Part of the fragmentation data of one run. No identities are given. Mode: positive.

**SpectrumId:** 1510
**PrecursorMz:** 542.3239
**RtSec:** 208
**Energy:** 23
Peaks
466.3079=8.1%
358.2303=8.5%
310.9640=7.3%
308.6979=7.6%
228.9648=9.7%
201.8542=9.9%
184.0731=100.0%
END

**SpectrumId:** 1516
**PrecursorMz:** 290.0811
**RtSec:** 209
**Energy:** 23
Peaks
290.0811=100.0%
261.2964=11.5%
202.0660=16.7%
175.8358=12.8%
158.9128=10.5%
110.0926=11.3%
END

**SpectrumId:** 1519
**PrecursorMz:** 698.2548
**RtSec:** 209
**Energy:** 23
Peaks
683.2791=53.6%
586.6531=52.3%
529.9692=49.7%
491.2135=45.8%
490.4374=54.2%
369.1214=84.2%
299.0604=48.1%
295.1026=88.4%
228.9644=67.7%
219.1526=56.2%
194.9012=50.8%
186.0239=51.9%
143.9916=45.9%
119.0506=49.7%
111.0201=45.4%
80.9480=100.0%
END

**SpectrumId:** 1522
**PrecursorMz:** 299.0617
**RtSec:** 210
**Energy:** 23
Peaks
299.0618=62.9%
271.0987=38.2%
242.7908=43.5%
233.0918=41.0%
225.1273=100.0%
199.0733=78.6%
74.0770=41.5%
65.9913=46.9%
END

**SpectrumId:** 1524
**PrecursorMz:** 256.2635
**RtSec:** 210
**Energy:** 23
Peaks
256.2632=100.0%
END

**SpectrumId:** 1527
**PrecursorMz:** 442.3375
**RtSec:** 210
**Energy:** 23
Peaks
295.1646=52.4%
228.9737=57.9%
228.9610=100.0%
202.0892=88.2%
192.8120=49.1%
188.0630=42.9%
END

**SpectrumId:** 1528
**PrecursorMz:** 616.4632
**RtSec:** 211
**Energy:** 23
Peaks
513.4587=98.6%
478.2053=95.2%
343.3414=95.2%
328.9170=97.4%
292.2317=92.9%
203.0447=88.5%
157.0863=81.2%
153.8720=93.7%
145.0399=85.9%
94.0563=100.0%
END

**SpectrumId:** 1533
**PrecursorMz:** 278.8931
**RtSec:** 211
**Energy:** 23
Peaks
258.7711=67.2%
202.0892=100.0%
98.9991=59.9%
80.9481=57.7%
68.9630=60.0%
END

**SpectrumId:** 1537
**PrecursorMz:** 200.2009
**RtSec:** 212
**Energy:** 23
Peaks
200.2009=100.0%
88.0756=0.9%
END

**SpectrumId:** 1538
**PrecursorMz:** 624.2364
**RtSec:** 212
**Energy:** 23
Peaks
528.9315=71.6%
242.7551=73.0%
228.9719=100.0%
203.9390=60.6%
189.9039=64.5%
180.9568=55.8%
124.9721=66.0%
81.9491=64.3%
END

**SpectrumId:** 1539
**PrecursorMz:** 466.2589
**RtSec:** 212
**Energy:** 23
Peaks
267.7005=47.3%
228.9654=81.5%
202.0893=100.0%
END

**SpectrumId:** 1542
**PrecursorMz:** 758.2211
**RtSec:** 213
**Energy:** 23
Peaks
758.2167=9.9%
747.7179=5.8%
503.1067=51.8%
429.0886=59.6%
415.0361=47.6%
392.2747=4.6%
359.0288=26.4%
355.0711=38.8%
341.0189=13.2%
299.0616=100.0%
295.1032=9.7%
281.0508=31.8%
239.0954=16.1%
228.9688=8.7%
225.0435=10.3%
221.0844=10.8%
149.0453=12.2%
80.9479=5.7%
END

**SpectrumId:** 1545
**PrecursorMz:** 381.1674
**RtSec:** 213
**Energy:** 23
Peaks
381.1676=100.0%
355.8528=6.1%
202.0893=13.0%
85.0189=6.2%
52.0032=6.3%
END

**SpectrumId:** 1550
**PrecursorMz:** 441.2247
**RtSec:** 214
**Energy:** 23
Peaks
441.2248=100.0%
369.8506=3.9%
228.9646=4.5%
192.9661=3.6%
153.0462=4.3%
151.9727=3.6%
140.0908=3.9%
137.9717=4.2%
119.8959=4.0%
91.9109=3.5%
62.9537=3.2%
END

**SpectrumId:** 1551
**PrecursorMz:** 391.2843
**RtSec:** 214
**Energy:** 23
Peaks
228.9671=100.0%
143.8008=64.4%
112.8424=62.8%
89.2260=61.6%
81.1506=59.9%
58.7354=68.4%
58.7182=65.6%
52.0157=57.9%
END

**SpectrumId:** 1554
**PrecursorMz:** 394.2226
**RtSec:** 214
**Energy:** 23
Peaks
228.9723=70.3%
228.9597=74.8%
202.0657=100.0%
184.8899=59.6%
154.1543=51.0%
72.9627=64.7%
END

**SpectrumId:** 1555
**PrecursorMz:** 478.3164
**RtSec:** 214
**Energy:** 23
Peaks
271.8708=71.8%
228.9684=100.0%
221.2637=70.6%
62.9660=66.6%
57.0314=63.2%
END

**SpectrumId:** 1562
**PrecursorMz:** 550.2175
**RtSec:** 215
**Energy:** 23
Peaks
246.0274=52.1%
202.0892=100.0%
125.1595=59.6%
111.9758=50.5%
END

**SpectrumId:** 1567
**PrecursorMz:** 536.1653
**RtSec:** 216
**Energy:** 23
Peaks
358.7920=51.8%
299.0627=62.4%
281.0508=58.9%
228.9683=100.0%
202.0892=85.4%
125.9421=57.7%
END

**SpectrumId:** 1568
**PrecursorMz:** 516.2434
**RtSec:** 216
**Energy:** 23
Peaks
516.2431=100.0%
202.0892=8.0%
120.9311=4.0%
118.1272=4.8%
58.9610=4.5%
END

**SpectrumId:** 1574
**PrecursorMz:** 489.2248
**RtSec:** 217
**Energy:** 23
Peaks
489.2251=100.0%
324.2849=4.9%
303.0081=4.7%
228.9697=7.9%
202.0892=10.7%
153.1716=5.3%
END

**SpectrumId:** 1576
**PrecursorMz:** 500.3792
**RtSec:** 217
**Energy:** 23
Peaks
482.3813=23.6%
409.4881=20.2%
359.2589=60.8%
306.3123=15.3%
240.2002=15.9%
237.0974=16.2%
227.1657=16.9%
202.0777=100.0%
193.8942=18.0%
192.8453=14.9%
176.0268=15.2%
134.1553=17.3%
116.0525=16.7%
77.0854=15.6%
65.0569=16.4%
58.0074=15.1%
END

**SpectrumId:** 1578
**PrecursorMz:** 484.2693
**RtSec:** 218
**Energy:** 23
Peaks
418.6831=20.7%
366.2821=18.4%
331.8588=20.3%
314.9499=20.3%
202.0776=100.0%
65.0876=15.8%
END

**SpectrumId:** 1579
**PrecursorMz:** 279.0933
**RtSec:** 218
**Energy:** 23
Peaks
279.0934=100.0%
259.8074=3.5%
238.1746=3.6%
228.9687=5.6%
204.9289=3.2%
202.0778=18.3%
166.8137=3.6%
106.8857=3.4%
END

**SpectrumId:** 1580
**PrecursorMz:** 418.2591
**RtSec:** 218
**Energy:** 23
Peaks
376.9297=18.3%
358.2793=15.0%
202.0779=100.0%
END

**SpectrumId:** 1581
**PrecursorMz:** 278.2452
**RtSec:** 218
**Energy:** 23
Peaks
278.2451=41.9%
254.1149=20.8%
228.9704=31.7%
203.0840=18.9%
202.0782=100.0%
149.9296=19.0%
80.9479=29.8%
END

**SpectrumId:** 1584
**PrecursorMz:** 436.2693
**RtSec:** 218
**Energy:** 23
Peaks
285.1929=17.0%
228.9612=51.9%
213.9364=19.0%
207.1934=21.1%
202.0780=100.0%
199.2552=19.1%
179.8082=20.0%
170.1479=17.5%
163.9889=18.9%
126.9889=19.1%
120.9912=18.7%
120.9791=16.9%
93.9337=18.5%
88.9784=24.9%
77.0252=17.9%
52.0712=18.3%
END

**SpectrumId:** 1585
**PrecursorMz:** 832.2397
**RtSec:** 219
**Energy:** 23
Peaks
624.3958=9.0%
429.0880=12.9%
418.4865=9.4%
415.0361=13.2%
404.7343=8.6%
355.0700=100.0%
337.0393=8.0%
307.2386=7.8%
299.0615=26.7%
281.0513=13.1%
239.0956=17.4%
228.9690=14.7%
221.0847=11.7%
202.0778=52.6%
149.0343=8.5%
93.1133=7.7%
END

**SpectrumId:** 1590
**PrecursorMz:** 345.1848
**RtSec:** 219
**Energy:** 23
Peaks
231.2802=19.6%
228.9632=39.5%
202.0775=100.0%
183.9606=16.8%
169.8976=16.1%
119.0670=20.2%
98.0707=16.8%
END

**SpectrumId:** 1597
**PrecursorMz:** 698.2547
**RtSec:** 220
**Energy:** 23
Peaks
456.7482=80.3%
369.1223=100.0%
228.9663=98.0%
221.0851=98.2%
173.0822=71.2%
156.1194=77.6%
94.9343=81.7%
80.9480=96.2%
END

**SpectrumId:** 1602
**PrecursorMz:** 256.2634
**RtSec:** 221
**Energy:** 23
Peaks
256.2632=100.0%
END

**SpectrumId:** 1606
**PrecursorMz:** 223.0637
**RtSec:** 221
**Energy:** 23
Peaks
223.0636=100.0%
54.0435=14.3%
END

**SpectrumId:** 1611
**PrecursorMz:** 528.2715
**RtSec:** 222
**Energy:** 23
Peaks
453.3515=60.4%
441.8471=67.1%
341.0765=61.8%
228.9626=100.0%
222.2433=63.8%
89.0600=75.8%
62.0446=60.8%
END

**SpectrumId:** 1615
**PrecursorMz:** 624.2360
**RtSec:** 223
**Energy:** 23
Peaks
423.1870=53.0%
202.0892=100.0%
94.9392=46.8%
79.9840=49.4%
END

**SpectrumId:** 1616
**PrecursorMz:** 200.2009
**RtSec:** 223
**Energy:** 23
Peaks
200.2010=100.0%
122.1102=1.3%
94.8691=1.2%
92.9184=1.3%
67.9153=1.2%
END

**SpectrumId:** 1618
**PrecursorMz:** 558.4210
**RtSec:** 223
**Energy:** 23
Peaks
422.0202=91.4%
409.1075=76.9%
177.1995=68.3%
168.7065=84.0%
146.8008=74.3%
115.6955=79.2%
100.7307=72.6%
92.3318=70.6%
60.7915=100.0%
END

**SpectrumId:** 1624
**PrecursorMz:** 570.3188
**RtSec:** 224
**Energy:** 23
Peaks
371.2284=16.2%
235.1564=11.3%
184.0734=100.0%
183.9153=10.3%
166.7988=13.8%
98.1155=10.9%
END

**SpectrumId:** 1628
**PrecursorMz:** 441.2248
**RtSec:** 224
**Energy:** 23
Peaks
441.2249=100.0%
374.6695=4.3%
371.8010=3.6%
366.0077=3.8%
336.6678=3.8%
275.2021=4.1%
229.2847=3.5%
228.9659=5.0%
202.0893=8.2%
167.8920=4.0%
161.1918=4.3%
89.0863=4.4%
END

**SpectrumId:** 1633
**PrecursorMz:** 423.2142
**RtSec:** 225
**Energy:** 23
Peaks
423.2144=100.0%
398.9981=5.4%
340.0346=5.3%
228.9603=6.2%
102.8506=6.0%
68.9810=5.9%
END

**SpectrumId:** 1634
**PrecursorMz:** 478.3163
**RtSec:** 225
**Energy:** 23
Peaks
280.9352=47.3%
228.9641=80.6%
202.0891=100.0%
191.8857=47.7%
165.1714=40.2%
155.8126=44.6%
129.8370=47.7%
108.1379=45.5%
END

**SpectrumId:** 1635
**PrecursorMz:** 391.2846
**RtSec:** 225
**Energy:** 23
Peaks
228.9621=100.0%
189.3698=58.7%
150.1016=48.8%
128.6656=51.7%
119.8030=47.8%
67.5313=49.6%
67.2082=50.0%
60.4725=43.1%
END

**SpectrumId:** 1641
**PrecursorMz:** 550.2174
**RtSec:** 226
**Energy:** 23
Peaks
507.2132=100.0%
495.5108=65.9%
372.2978=75.6%
191.8314=79.2%
180.0266=71.0%
174.2034=72.0%
END

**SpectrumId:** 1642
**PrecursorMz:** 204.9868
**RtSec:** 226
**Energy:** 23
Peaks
204.9871=100.0%
202.0658=20.5%
177.8739=10.6%
162.8097=11.5%
88.9782=13.6%
64.9931=10.4%
END

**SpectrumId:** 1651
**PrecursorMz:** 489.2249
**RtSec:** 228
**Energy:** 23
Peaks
489.2253=100.0%
228.9604=8.3%
200.8657=5.5%
195.7774=7.2%
END

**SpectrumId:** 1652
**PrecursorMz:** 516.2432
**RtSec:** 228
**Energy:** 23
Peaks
516.2432=100.0%
457.2339=8.2%
189.9484=7.6%
108.1207=6.7%
103.1108=6.7%
91.1131=6.9%
66.9368=6.9%
END

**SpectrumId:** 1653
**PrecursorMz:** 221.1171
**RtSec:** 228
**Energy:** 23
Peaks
221.1174=100.0%
111.1403=3.3%
90.9769=10.0%
55.9297=3.8%
END

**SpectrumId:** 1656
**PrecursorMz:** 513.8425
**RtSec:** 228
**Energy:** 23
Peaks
383.8760=83.3%
277.6657=91.7%
199.8184=82.5%
167.4099=92.7%
117.1219=100.0%
107.8247=91.7%
101.4107=81.5%
87.8339=80.8%
86.8345=94.4%
64.7740=95.6%
END

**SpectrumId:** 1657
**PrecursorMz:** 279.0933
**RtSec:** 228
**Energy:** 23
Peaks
279.0932=100.0%
228.9700=5.7%
197.9108=4.1%
103.8816=3.6%
66.0568=4.1%
62.9848=3.9%
60.9413=3.4%
END

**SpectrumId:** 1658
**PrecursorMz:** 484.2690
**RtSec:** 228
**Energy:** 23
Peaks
484.2753=100.0%
202.0892=46.7%
140.1578=31.4%
58.9182=30.9%
56.9198=24.2%
END

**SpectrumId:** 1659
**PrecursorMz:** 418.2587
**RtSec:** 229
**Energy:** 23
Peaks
298.0275=58.3%
228.9713=71.0%
228.9593=62.2%
202.0892=100.0%
188.0566=65.3%
70.9227=60.9%
END

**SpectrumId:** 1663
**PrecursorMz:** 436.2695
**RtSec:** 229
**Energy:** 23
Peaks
379.0055=95.7%
356.6940=93.5%
278.0056=82.5%
228.9633=100.0%
218.1785=82.1%
104.0101=77.8%
87.0718=85.7%
61.0155=81.3%
END

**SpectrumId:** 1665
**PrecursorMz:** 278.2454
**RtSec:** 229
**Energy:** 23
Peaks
278.2457=100.0%
228.9652=42.5%
202.0893=61.4%
182.8777=33.8%
132.1716=34.9%
END

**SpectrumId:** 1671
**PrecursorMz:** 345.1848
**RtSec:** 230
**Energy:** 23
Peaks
228.9679=100.0%
211.2313=43.9%
202.0892=62.5%
149.0307=48.2%
116.1236=49.9%
100.9503=48.3%
63.0009=41.7%
60.9488=45.8%
58.0324=52.7%
END

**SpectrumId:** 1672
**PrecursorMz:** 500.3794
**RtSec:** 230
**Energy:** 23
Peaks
362.7996=51.7%
359.2583=100.0%
312.7088=44.9%
281.0290=47.2%
221.2523=60.3%
202.0894=89.5%
178.0363=42.3%
67.0126=51.5%
65.9346=46.0%
64.9931=43.9%
END

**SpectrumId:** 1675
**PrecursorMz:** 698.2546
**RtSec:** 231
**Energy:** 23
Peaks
623.6562=66.5%
578.8087=51.9%
567.2806=61.5%
517.3715=50.7%
447.6918=56.0%
440.7860=62.0%
424.4116=55.9%
369.1226=62.4%
228.9652=90.2%
221.0846=82.0%
202.0892=100.0%
138.0617=59.5%
87.8708=54.1%
73.9660=54.0%
END

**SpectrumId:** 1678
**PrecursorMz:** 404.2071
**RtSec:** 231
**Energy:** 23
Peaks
228.9663=94.7%
228.8408=100.0%
171.1624=78.9%
167.1359=84.2%
120.9240=80.4%
97.1311=91.7%
75.0527=84.9%
END

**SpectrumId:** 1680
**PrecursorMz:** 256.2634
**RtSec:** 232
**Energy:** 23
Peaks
256.2630=100.0%
END

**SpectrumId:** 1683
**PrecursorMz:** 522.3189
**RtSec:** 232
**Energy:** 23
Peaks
479.2165=48.4%
473.0741=10.1%
322.7762=8.8%
208.7537=9.9%
184.0733=100.0%
164.0083=16.6%
150.1789=9.2%
116.0654=8.3%
89.0095=8.8%
72.9676=9.5%
62.0668=8.2%
END

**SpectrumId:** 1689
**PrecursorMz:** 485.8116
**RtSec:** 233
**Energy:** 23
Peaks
469.7428=46.2%
228.9695=100.0%
202.0893=70.2%
66.0601=39.5%
END

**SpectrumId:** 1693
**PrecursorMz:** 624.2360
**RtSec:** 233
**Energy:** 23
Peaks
433.8217=18.2%
422.4740=24.4%
366.1552=18.8%
293.3448=20.2%
286.1713=24.4%
238.1879=20.1%
228.9677=46.2%
202.0777=100.0%
192.1727=21.7%
119.8346=21.5%
80.8900=21.1%
END

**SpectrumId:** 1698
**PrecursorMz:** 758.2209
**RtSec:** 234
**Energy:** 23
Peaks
758.2225=8.9%
503.1069=55.7%
429.0887=69.4%
415.0368=39.8%
359.0287=33.9%
355.0702=42.1%
341.0186=9.3%
299.0815=6.8%
299.0615=100.0%
295.1033=7.6%
281.0509=35.1%
239.0955=20.2%
225.0435=8.3%
221.0851=16.4%
202.0781=25.0%
167.0557=5.6%
149.0453=7.2%
80.9479=5.6%
END

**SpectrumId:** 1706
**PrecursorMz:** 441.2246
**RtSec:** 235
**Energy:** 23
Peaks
441.2242=100.0%
366.3315=3.0%
353.6956=3.6%
228.9613=4.9%
203.0846=4.2%
202.0779=16.0%
99.0103=3.0%
92.9538=2.8%
68.9210=3.1%
END

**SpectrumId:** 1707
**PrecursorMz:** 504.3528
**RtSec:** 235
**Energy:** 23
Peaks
416.0356=100.0%
392.6936=82.3%
326.6825=90.3%
198.0775=84.1%
85.9148=87.5%
55.0360=86.1%
54.0478=80.9%
END

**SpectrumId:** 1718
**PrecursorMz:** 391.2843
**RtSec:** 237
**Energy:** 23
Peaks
374.3531=79.8%
232.1415=88.0%
228.9601=97.3%
208.1089=77.8%
190.1238=100.0%
100.0753=84.6%
79.9771=76.0%
77.0200=88.4%
61.9927=78.9%
END

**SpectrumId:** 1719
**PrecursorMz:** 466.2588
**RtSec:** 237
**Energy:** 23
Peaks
437.9243=77.4%
243.0449=83.0%
228.9713=100.0%
194.9702=78.1%
153.1488=73.0%
53.0168=71.7%
END

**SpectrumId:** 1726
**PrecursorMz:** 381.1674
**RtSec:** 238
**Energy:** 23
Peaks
381.1673=100.0%
223.6068=4.7%
192.7115=4.5%
131.7258=3.8%
120.2883=4.6%
112.5077=4.3%
76.6553=4.7%
68.7258=4.6%
END

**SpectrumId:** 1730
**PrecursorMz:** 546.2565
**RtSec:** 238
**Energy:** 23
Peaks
546.2560=100.0%
485.2041=3.3%
363.7822=1.5%
228.9658=2.7%
202.0658=2.8%
184.0731=3.3%
167.9796=3.0%
140.0744=1.5%
130.8877=1.3%
65.9376=1.8%
57.9554=1.4%
END

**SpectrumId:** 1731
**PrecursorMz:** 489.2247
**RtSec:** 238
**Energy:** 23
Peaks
489.2246=100.0%
418.9950=8.2%
246.8521=3.7%
234.9976=5.0%
228.9677=6.7%
115.1031=4.3%
105.9753=3.6%
88.9781=3.6%
END

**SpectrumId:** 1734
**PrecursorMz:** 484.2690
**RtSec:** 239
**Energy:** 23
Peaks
484.2733=100.0%
444.2830=26.9%
290.1990=18.5%
289.7899=19.0%
272.3244=19.0%
249.0079=24.3%
225.7922=20.7%
202.0893=38.5%
120.1558=18.2%
62.9160=19.7%
54.0097=20.5%
END

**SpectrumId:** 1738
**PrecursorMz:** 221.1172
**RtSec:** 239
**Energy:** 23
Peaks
221.1172=100.0%
216.7884=2.8%
193.1107=3.8%
165.0547=3.7%
144.8209=2.7%
90.9767=6.9%
53.0204=3.0%
END

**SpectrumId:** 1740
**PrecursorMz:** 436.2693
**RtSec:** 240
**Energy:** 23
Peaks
363.7867=60.2%
337.3269=62.1%
308.0586=60.3%
291.8406=60.2%
251.0496=60.2%
228.9624=100.0%
216.0150=70.4%
191.1030=59.1%
88.9783=56.8%
END

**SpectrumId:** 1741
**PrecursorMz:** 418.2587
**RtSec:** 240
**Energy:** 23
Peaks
330.2498=39.0%
256.2267=34.2%
228.9697=100.0%
139.1328=43.4%
117.9135=33.7%
97.1048=42.2%
55.9943=37.5%
END

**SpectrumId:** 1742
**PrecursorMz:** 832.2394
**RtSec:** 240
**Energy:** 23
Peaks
589.3869=7.4%
501.3010=7.3%
441.0983=7.8%
415.0371=16.4%
359.0290=9.0%
355.0701=100.0%
333.8228=7.0%
299.0613=17.6%
281.0512=18.2%
239.0957=14.7%
228.9701=13.4%
228.9574=9.1%
221.0847=17.9%
END

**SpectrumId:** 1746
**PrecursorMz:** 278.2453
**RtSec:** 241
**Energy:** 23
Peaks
278.2452=100.0%
228.9711=35.8%
76.0397=19.6%
END

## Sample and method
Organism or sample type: Homo sapiens
Acquired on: Thermo Orbitrap Exploris 240
Sample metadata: treatment: mock infection; time: 24 hours post infection; strain: HFF-hTERT fibroblasts; material: cultured fibroblast cells; infection status: Uninfected
Dataset: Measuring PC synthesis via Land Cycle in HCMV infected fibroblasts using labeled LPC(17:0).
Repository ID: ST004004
